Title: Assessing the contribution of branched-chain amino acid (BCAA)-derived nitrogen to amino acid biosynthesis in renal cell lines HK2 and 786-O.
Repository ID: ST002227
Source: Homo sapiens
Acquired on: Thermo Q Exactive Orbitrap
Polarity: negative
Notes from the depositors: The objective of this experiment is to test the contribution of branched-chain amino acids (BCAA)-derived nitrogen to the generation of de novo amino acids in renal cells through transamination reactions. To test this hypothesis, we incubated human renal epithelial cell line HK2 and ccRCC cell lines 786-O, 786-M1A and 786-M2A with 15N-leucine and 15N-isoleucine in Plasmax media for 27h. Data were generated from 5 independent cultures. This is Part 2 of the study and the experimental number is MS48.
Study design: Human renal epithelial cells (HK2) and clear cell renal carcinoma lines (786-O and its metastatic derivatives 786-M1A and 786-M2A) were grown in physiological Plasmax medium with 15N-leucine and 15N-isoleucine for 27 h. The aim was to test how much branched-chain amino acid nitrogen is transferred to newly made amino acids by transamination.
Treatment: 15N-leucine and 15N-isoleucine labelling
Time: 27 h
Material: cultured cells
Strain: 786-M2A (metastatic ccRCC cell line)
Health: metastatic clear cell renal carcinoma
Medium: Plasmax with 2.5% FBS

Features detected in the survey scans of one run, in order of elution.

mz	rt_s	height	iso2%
134.894	657	6.0e5	-
130.051	657	3.8e5	-
183.082	657	2.2e5	-
231.955	657	2.0e5	-
173.008	657	1.9e5	-
133.021	657	1.5e5	-
196.070	657	1.3e5	-
178.815	657	1.3e5	-
343.124	657	1.2e5	-
99.926	657	1.1e5	-
239.059	657	1.1e5	-
219.164	657	1.1e5	-
227.201	657	1.0e5	-
345.028	657	9.4e4	-
304.114	657	9.1e4	-
461.095	657	7.3e4	-
443.065	657	6.9e4	-
89.037	658	7.4e5	-
114.019	658	6.9e5	-
103.999	658	6.7e5	-
121.040	658	4.6e5	-
155.009	658	4.1e5	-
383.972	658	3.4e5	-
115.040	658	2.9e5	-
115.920	658	2.8e5	-
87.008	658	1.6e5	-
172.025	658	1.4e5	-
331.013	658	1.1e5	-
442.068	658	9.6e4	-
111.008	658	9.3e4	-
143.975	658	8.9e4	-
145.050	658	8.9e4	-
232.952	658	6.7e4	-
307.991	658	6.2e4	-
484.075	658	5.8e4	-
156.030	658	5.8e4	-
656.064	658	5.4e4	-
346.025	658	5.3e4	-
215.056	658	5.2e4	-
305.995	659	5.8e5	-
132.035	659	4.5e5	-
125.900	659	4.4e5	-
160.061	659	2.1e5	-
114.936	659	1.2e5	-
133.023	659	1.2e5	-
384.970	659	1.1e5	-
223.797	659	9.8e4	-
483.077	659	9.4e4	-
167.057	659	8.9e4	-
132.071	659	8.9e4	-
456.084	659	7.6e4	-
149.060	659	6.6e4	-
148.033	659	6.2e4	-
310.028	659	6.2e4	-
188.984	659	5.4e4	-
116.928	660	5.5e5	-
212.834	660	1.9e5	-
382.549	660	1.8e5	-
132.041	660	1.4e5	-
93.019	660	1.3e5	-
166.022	660	1.2e5	-
213.078	660	1.2e5	-
474.146	660	1.0e5	-
190.017	660	9.4e4	-
215.092	660	5.7e4	-
194.004	662	2.1e5	-
112.040	662	1.9e5	-
132.016	662	1.6e5	-
306.992	662	1.4e5	-
272.053	662	1.1e5	-
213.016	662	8.0e4	-
332.010	662	5.4e4	-
132.047	663	1.4e5	-
259.976	663	9.7e4	-
91.040	663	8.7e4	-
219.185	663	8.0e4	-
120.045	663	7.2e4	-
214.070	663	6.0e4	-
238.108	663	5.7e4	-
154.947	664	8.6e5	-
235.953	664	5.4e5	-
125.900	664	3.9e5	-
76.970	664	3.1e5	-
217.007	664	1.6e5	-
348.053	664	9.3e4	-
131.035	664	7.7e4	-
468.128	664	7.1e4	-
273.991	664	6.9e4	-
254.881	665	2.0e5	-
218.004	665	5.5e4	-
252.883	667	2.0e5	-
236.952	667	6.6e4	-
488.160	667	6.1e4	-
244.170	667	5.9e4	-
232.020	667	5.6e4	-
123.902	668	9.7e5	-
208.934	668	1.6e5	-
350.860	668	9.7e4	-
411.089	668	8.6e4	-
137.035	668	6.0e4	-
